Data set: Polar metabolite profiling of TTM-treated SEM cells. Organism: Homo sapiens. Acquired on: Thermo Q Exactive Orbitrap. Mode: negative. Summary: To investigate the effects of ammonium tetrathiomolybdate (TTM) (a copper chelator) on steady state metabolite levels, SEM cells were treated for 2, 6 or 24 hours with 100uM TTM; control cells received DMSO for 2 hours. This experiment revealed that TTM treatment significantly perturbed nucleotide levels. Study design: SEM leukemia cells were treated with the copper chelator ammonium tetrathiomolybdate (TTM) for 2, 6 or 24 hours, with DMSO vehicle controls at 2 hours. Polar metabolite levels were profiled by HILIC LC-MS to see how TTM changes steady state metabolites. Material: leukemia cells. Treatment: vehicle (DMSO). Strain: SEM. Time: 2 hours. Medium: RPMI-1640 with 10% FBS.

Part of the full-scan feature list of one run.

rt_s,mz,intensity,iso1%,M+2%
434,191.025,2.6e5,-,-
435,109.040,1.9e6,-,-
435,232.050,8.0e5,-,-
435,145.051,7.1e5,-,-
435,301.037,5.1e5,-,-
435,96.009,4.6e5,-,-
435,81.046,4.0e5,-,-
435,188.056,3.3e5,-,-
435,102.020,2.7e5,-,-
437,185.056,1.1e6,-,-
437,218.046,5.0e5,-,-
437,114.019,4.4e5,-,-
438,151.061,6.0e5,-,-
440,104.990,2.0e6,-,-
440,105.012,1.7e6,-,-
440,103.040,3.3e5,-,-
442,180.066,1.6e6,-,-
443,211.045,3.1e6,-,-
443,190.093,2.2e6,-,-
443,201.981,4.5e5,-,-
443,91.731,3.8e5,-,-
443,183.041,3.8e5,-,-
443,139.023,2.9e5,-,-
444,72.993,2.4e6,-,-
444,149.045,2.0e6,-,-
444,254.000,1.6e6,-,-
444,215.067,1.2e6,-,-
444,146.975,1.0e6,-,-
444,101.005,8.2e5,-,-
444,397.007,7.5e5,-,-
444,164.986,5.3e5,-,-
444,399.023,4.9e5,-,-
444,308.990,4.9e5,-,-
444,353.072,4.8e5,-,-
444,234.050,3.1e5,-,-
445,104.991,2.1e6,-,-
445,105.048,1.9e6,-,-
445,131.015,1.5e6,-,-
445,316.106,3.9e5,-,-
445,489.856,3.2e5,-,-
